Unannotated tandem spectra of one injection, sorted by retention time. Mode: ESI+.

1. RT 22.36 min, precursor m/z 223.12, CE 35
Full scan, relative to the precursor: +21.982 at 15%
96.9891:5 126.9201:3 158.8987:7 162.8718:16 168.8972:6 176.9273:63 186.9834:28 193.1237:5 195.0656:9 204.9916:100

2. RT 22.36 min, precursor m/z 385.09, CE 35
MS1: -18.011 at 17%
258.9997:4 276.9617:18 295.0331:40 306.8857:9 318.8775:5 325.0622:25 336.7487:8 349.0666:34 367.0744:100 373.8421:4

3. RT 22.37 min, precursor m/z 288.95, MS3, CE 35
144.9101:7 148.9726:7 181.2259:8 187.0554:7 207.0484:9 211.3330:9 222.9786:17 243.3470:11 252.9431:17 271.2380:100

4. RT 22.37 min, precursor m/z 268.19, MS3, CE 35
212.0650:100 212.7851:3 252.1647:7

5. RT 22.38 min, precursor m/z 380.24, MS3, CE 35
195.1281:67 289.1653:8 290.2126:16 306.2889:100 320.2704:27 332.2967:9 344.2310:32 350.3333:10 362.2488:28 363.2628:12

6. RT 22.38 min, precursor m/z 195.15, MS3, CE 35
70.1925:6 98.0242:5 124.9522:9 144.3498:8 150.0397:2 167.0879:100

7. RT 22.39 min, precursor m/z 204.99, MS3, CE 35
120.9926:17 130.8183:6 137.0663:12 141.1674:18 147.0029:5 149.1202:16 161.1308:8 163.0099:14 176.9855:100 186.9891:24

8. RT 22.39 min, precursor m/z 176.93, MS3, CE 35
68.9330:5 89.0565:4 108.9234:10 130.9994:22 133.9323:5 134.9416:19 136.0450:8 149.0247:100

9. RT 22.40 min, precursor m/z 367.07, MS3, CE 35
205.0547:3 258.9782:4 277.0189:10 301.0793:14 307.0697:4 319.0908:10 321.2245:3 330.9523:8 337.0375:31 348.9287:100

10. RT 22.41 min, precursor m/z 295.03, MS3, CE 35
148.6131:15 253.1208:14 265.0530:22 277.1425:100

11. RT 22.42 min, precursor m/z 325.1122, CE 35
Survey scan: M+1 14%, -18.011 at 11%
144.9369:10 162.8590:16 240.8486:9 252.9518:9 259.0945:10 268.1209:37 269.2050:43 271.0539:29 288.9037:100 306.9888:38

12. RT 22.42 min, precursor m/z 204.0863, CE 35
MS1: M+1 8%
95.9642:11 113.9820:53 125.9083:35 137.9133:20 143.8924:42 145.0347:13 155.9314:18 167.9642:100 185.9741:40 187.0203:9

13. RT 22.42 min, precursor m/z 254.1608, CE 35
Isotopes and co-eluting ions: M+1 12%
194.0893:67 195.1456:100 212.0469:6 220.1069:4 236.0803:1 237.1900:51

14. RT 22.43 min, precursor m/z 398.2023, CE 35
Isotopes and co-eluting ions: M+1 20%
166.9934:1 194.0740:2 195.1458:19 306.2031:2 361.9101:2 380.2547:100 381.3598:16 389.0056:2

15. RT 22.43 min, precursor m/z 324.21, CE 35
212.2131:3 268.1706:100 289.1913:2 306.1621:4 307.0684:2

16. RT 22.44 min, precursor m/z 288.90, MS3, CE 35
117.0726:49 125.2794:27 135.0357:15 181.0179:22 203.0823:39 211.0884:33 243.2794:19 253.0637:41 261.1810:24 270.9076:100

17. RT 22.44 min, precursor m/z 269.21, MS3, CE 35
150.2571:2 185.0433:6 212.1541:15 213.0885:100 213.6950:2 226.2346:2 253.0210:4

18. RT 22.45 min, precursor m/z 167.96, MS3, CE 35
109.9534:75 111.7923:2 122.1763:4 123.8653:3 124.9605:3 126.0401:100 126.9603:9 137.9656:28 140.4276:2 149.9761:43

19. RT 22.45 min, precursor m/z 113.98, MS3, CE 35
95.9743:100

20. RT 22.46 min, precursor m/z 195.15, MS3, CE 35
70.0011:3 98.0416:6 124.9177:17 167.1477:100

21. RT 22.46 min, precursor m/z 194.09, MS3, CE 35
97.0562:7 137.0814:2 149.1708:7 165.1758:1 166.1453:100 175.9944:12 177.1398:8

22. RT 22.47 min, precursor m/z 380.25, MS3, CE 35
195.1160:36 290.2665:18 306.1778:100 308.4472:6 320.2114:13 332.2979:6 344.3702:25 350.3376:7 362.2507:31 363.2961:7

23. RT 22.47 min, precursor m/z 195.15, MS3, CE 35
97.9024:10 124.9185:7 152.9964:7 167.1496:100

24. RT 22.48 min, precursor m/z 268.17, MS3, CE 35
145.0509:2 212.0737:100 252.0849:5

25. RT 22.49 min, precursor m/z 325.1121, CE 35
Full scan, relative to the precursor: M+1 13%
162.9608:20 234.9489:11 240.8991:16 252.9424:20 258.7772:27 268.2411:60 269.1961:54 271.0493:58 289.1209:100 307.0790:36

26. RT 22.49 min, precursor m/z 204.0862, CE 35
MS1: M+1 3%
95.9060:13 113.9415:62 126.0069:38 126.9912:9 138.0068:23 143.9998:49 144.9637:13 156.0317:21 167.9403:100 186.0856:44

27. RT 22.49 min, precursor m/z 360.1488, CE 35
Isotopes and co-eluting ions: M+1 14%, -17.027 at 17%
162.9498:4 179.8089:5 265.8526:3 276.8254:4 289.2095:7 324.8632:100 332.3472:3 334.0459:2 342.3003:49 343.0422:45

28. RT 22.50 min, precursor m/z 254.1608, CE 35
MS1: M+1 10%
166.0818:1 194.0926:84 195.1279:100 208.2269:1 212.0341:5 220.1454:7 236.0336:6 237.1139:68

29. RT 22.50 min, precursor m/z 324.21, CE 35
212.1059:4 265.0339:1 268.1533:100 288.1553:1 306.0456:1 308.3329:1

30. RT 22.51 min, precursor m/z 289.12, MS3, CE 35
99.0329:8 145.1233:17 161.0215:9 189.1338:6 211.0562:19 229.0453:37 241.2681:18 253.1171:28 258.9607:5 271.0257:100

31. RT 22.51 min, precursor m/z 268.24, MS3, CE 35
120.1233:2 184.0234:1 212.1149:100 213.1540:3 252.2972:6

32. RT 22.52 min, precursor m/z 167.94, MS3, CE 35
95.8288:7 98.0720:5 108.1609:16 109.0742:22 110.0026:84 122.0323:10 125.9649:100 126.9981:13 137.9542:65 150.0615:65

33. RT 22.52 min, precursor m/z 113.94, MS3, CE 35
95.8864:100

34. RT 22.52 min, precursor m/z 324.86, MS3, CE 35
145.0375:60 163.1957:76 259.1085:100 271.3090:50 282.1613:40

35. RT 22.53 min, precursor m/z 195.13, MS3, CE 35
70.1565:4 98.0105:4 124.9633:13 165.0557:1 167.0572:100

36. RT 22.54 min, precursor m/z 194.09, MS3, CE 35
70.0616:4 96.9721:12 124.9822:6 166.1328:100 167.0377:1 175.9712:4 177.0425:4

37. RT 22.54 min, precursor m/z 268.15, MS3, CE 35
184.2316:2 212.1542:100 252.1979:4

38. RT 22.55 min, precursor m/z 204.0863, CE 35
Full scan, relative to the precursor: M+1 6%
95.9078:18 114.0069:59 125.9587:47 127.0289:9 138.0352:20 143.9896:56 145.0271:15 156.0096:20 167.9991:100 186.0485:55

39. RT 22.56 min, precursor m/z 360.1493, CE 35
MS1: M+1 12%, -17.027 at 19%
288.8870:11 301.2380:4 306.7841:7 324.2161:36 324.9829:100 332.1048:4 342.2499:45 343.0130:52 348.7449:6 350.3596:3

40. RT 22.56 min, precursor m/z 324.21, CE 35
212.1058:8 264.9897:2 268.1357:100 271.1945:1 279.1315:1 288.1973:4 295.7755:1 306.3015:1

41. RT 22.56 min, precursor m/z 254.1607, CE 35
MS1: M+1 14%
185.0605:2 194.1033:62 195.1299:100 212.0262:3 213.1331:1 220.0339:4 231.1020:1 236.0474:4 237.0704:56 242.9187:1

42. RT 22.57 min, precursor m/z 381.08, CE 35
195.1450:25 219.0255:18 260.1287:27 290.9086:55 306.2927:42 336.2581:10 339.2878:11 362.1567:59 363.2434:100 372.4032:37

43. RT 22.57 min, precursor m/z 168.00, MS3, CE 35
79.9843:7 98.1500:6 108.8851:9 110.0236:100 122.0490:7 124.9672:8 125.9605:72 127.1382:9 137.9974:15 150.0453:62

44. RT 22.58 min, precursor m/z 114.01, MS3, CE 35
95.9869:100

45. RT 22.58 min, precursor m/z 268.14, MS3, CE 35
120.2657:2 149.0772:1 212.0752:100 240.2728:3 252.2483:9

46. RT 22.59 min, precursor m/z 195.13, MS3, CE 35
69.9184:1 98.0473:10 114.6156:2 124.9872:22 152.6757:3 167.0474:100 167.9547:1

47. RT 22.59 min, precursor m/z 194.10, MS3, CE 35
70.0143:3 97.0071:4 125.0707:4 149.0528:2 166.0553:100 167.0779:2 175.9842:5 177.1450:3 192.0867:3

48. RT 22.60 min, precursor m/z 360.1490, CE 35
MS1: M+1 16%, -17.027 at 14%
259.1743:2 266.9242:2 277.0262:2 285.0466:2 288.9800:11 306.9546:2 324.2041:19 324.9376:100 342.1075:28 342.8420:69

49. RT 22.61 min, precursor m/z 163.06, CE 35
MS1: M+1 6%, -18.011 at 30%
84.9062:3 96.9633:7 98.9984:2 114.8942:10 116.9026:82 126.9701:10 134.8615:28 144.8770:100

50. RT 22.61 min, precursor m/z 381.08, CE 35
195.1563:44 253.0424:25 279.0376:17 290.8161:100 292.1995:16 317.0795:15 336.3286:16 361.8868:39 362.9826:72 369.1385:18

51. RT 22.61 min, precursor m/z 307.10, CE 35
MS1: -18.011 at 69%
181.0115:6 211.1689:4 229.0941:5 232.9815:5 241.0775:8 261.0183:28 270.9969:25 279.1465:4 289.0577:100 291.9746:11

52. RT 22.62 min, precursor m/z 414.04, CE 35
252.0349:35 294.1159:30 324.1228:100 354.0138:12 365.8794:13 371.8386:11 377.9231:8 395.3146:19 396.0987:55 400.1600:9

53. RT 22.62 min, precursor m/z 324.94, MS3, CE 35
136.9541:94 145.0355:100 162.6495:62 259.2439:86 271.3110:87

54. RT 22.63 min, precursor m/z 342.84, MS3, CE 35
108.0454:36 227.2425:98 324.3749:100 325.2234:67

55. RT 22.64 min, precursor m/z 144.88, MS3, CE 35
71.1274:3 76.7295:3 81.0098:11 84.9161:29 86.8215:3 98.9557:27 101.2407:4 103.2101:7 114.8770:18 127.0273:100

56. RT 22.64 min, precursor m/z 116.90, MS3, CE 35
68.8250:50 70.9190:100 98.8625:74

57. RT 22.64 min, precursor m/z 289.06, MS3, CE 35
109.1114:21 203.3645:20 211.2448:16 225.2755:17 228.9636:30 245.0556:24 247.2711:20 258.3392:19 261.1776:46 271.0954:100

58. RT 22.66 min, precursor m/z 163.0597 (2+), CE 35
84.8934:2 96.9984:7 98.7700:4 102.7719:5 106.9797:2 114.8613:10 116.9283:70 126.9505:13 134.8779:25 144.8626:100

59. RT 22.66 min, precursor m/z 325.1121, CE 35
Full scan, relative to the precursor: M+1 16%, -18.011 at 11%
254.1597:4 259.7728:8 268.0651:21 269.1780:100 270.2886:13 272.2545:8 289.8907:39 308.1954:19 309.0452:6 319.9772:12

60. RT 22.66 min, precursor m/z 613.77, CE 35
442.7851:100 499.1935:40 509.5761:61 524.1360:45 531.4741:50 532.4776:33 550.5014:36 552.2297:88 594.6982:66 596.7006:46

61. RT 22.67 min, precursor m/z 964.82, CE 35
504.3080:28 633.0549:17 634.7816:28 803.6437:23 880.9787:21 910.8708:26 946.4554:100 947.3322:10

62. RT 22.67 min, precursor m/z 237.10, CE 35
170.8605:4 177.1255:18 182.8612:5 191.0859:16 194.1275:5 195.1831:11 201.2287:20 209.0049:10 219.0187:100 222.1722:5

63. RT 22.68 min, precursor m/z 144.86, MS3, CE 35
85.2603:13 89.1117:24 108.7926:31 116.1093:25 126.9302:100

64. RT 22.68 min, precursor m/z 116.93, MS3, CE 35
68.7096:48 70.7123:85 72.8591:24 90.2928:18 98.8691:100

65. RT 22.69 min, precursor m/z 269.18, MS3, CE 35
211.9214:33 213.0936:100 252.4775:16

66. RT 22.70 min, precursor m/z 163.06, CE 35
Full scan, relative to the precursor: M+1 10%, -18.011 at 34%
96.9842:8 98.9822:2 107.1028:1 114.9971:14 116.9652:75 126.0138:1 127.0119:9 134.9050:20 144.9255:100

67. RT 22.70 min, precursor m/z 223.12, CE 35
96.9987:16 115.0806:15 116.9794:11 162.8828:95 177.0108:100 182.0009:10 186.1718:10 187.0425:49 195.1413:20 205.0887:93

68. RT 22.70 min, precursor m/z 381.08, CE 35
185.0478:24 195.1311:61 290.9546:73 294.2621:28 306.3335:16 345.2448:50 362.3759:100 363.2476:91 368.3903:26 369.3386:54

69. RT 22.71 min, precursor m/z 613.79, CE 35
432.9586:39 547.0253:62 551.4618:54 565.2259:34 581.8349:33 590.1750:77 594.9904:24 596.2403:100 601.0733:67 602.0723:50

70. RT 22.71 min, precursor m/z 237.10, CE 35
162.9072:5 175.1033:6 177.0621:12 183.0656:9 191.0733:22 192.8893:11 195.1966:11 200.9404:23 209.0381:13 219.0082:100

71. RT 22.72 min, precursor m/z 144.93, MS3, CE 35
69.0628:10 70.6498:26 84.9344:37 96.8058:5 98.7362:6 108.8161:25 115.0688:25 117.0314:15 126.9127:100

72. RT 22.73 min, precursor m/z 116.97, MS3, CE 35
68.7945:11 72.8199:15 80.9344:4 98.9228:100

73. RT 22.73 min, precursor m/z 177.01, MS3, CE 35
133.2338:100

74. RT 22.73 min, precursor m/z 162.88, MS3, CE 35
145.1739:100

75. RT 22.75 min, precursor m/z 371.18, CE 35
248.1746:34 263.0515:6 272.0357:5 280.9920:100 289.2631:9 290.1935:8 299.2799:11 339.3642:9 353.0842:14 362.0197:59

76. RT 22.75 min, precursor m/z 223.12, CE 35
139.0081:3 148.8089:4 158.9955:8 162.9550:31 169.0098:6 175.1553:4 176.9819:48 186.9815:27 195.0839:6 204.9705:100

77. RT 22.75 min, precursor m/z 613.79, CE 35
433.3022:19 440.2495:13 451.0328:21 514.4879:22 523.3874:19 541.2637:14 546.9318:19 589.6682:33 595.6326:28 601.5871:100

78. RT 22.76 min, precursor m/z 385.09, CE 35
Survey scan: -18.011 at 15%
258.9953:11 277.0381:23 295.1135:29 306.9445:12 319.0991:6 325.0157:43 336.7905:11 348.3967:10 349.0531:25 367.0960:100

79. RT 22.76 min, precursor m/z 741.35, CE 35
356.2361:10 417.0662:8 459.3426:44 525.4816:22 543.5150:46 579.4004:14 628.4484:8 665.7232:13 723.3521:100 732.0071:8

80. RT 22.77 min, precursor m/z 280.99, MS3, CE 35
190.9823:100 200.0512:72 248.1667:33 263.1055:20 272.2130:27

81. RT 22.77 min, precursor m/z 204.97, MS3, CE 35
82.7413:15 119.7138:7 145.1642:18 158.9521:45 161.1518:8 162.9449:36 168.8899:13 176.4981:17 177.1255:100 187.2185:38

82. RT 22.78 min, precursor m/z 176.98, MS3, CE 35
70.9051:13 133.0153:10 141.0362:7 147.1318:11 148.9901:100 158.9072:44

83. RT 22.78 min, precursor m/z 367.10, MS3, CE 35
258.5721:6 277.1627:17 301.0173:10 306.9342:11 318.9343:9 329.8176:5 331.0350:13 337.0327:37 349.1221:100 350.3990:5

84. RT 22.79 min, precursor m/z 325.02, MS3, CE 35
265.0090:26 288.9552:14 307.1970:100 314.5120:20

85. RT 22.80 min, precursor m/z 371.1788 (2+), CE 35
248.2123:30 271.9814:15 281.1207:100 288.9829:9 322.9589:9 337.8354:9 353.0712:25 362.1671:56 417.2745:18 561.3986:17

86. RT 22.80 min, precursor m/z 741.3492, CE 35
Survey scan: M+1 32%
267.0174:4 429.4813:5 459.4103:17 495.4376:6 525.3920:10 543.3749:19 628.3271:6 705.3598:8 706.3574:19 723.5472:100

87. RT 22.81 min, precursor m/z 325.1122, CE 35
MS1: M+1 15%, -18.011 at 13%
172.9405:7 200.9921:5 236.0551:7 254.0451:8 268.2595:21 269.2227:100 272.0578:17 289.8751:44 308.1216:35 309.1425:5

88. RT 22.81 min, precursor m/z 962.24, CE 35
454.9696:63 524.9108:100 831.1001:50 866.1027:94 913.5298:92

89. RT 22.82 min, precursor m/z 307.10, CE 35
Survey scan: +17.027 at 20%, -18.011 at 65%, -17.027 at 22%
181.0131:13 228.9675:8 241.1417:6 247.1352:6 252.9712:5 260.9790:6 271.0663:12 279.0719:12 289.1445:100 295.0978:5

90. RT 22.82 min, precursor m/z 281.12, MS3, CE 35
114.9958:7 144.9085:8 191.0399:47 200.0578:57 236.1165:20 248.2676:34 257.9609:4 262.8880:5 272.2325:100

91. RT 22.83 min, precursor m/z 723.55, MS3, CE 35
356.1884:47 417.3076:75 429.3607:54 478.1806:32 495.1618:21 525.4039:32 561.4637:63 592.2875:39 646.4148:34 705.3621:100

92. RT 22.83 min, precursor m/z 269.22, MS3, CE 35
119.9730:4 184.0394:2 185.0686:5 212.0600:47 213.1307:100 252.8495:7

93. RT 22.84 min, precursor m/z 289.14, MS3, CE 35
157.1377:26 179.1170:11 199.0984:16 214.9010:14 229.0010:27 243.2231:38 253.1416:61 259.0215:16 260.8881:78 271.0261:100

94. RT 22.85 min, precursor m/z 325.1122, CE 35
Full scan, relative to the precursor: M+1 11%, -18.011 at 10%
144.8521:8 162.9029:13 229.1862:6 240.9810:7 259.0458:13 268.1345:55 269.2450:51 271.1093:21 288.8814:100 307.0797:28

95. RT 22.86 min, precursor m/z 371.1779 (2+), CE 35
248.1194:44 261.0401:5 263.2128:32 281.0935:85 337.7702:17 344.1673:17 353.0266:24 362.1448:100 442.1046:9 561.4453:20

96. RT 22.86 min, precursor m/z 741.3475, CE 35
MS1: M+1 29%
356.1962:12 417.3558:11 459.3309:33 495.4561:7 525.3994:9 543.4257:26 610.4072:13 705.4543:15 706.4728:9 723.4239:100

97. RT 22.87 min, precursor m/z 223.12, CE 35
156.9180:6 162.8874:27 169.0541:10 176.9189:72 180.9513:14 186.9994:53 193.0953:6 194.9331:13 204.9212:100 206.9520:10

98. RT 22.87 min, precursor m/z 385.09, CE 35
265.1723:9 276.8585:36 295.0109:41 324.9238:30 336.9808:8 341.2830:9 349.1269:29 367.0539:100 370.8009:8 376.3185:25

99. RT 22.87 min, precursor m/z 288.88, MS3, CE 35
253.0869:100 259.1794:35 271.2102:82

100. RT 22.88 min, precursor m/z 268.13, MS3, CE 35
212.0967:100 252.2090:7

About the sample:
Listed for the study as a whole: food metagenome, blank sample
Acquired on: LTQ-FT (Thermo Fisher Scientific)
Run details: food: Lactic acid bacteria beverages; organism: food metagenome
Study: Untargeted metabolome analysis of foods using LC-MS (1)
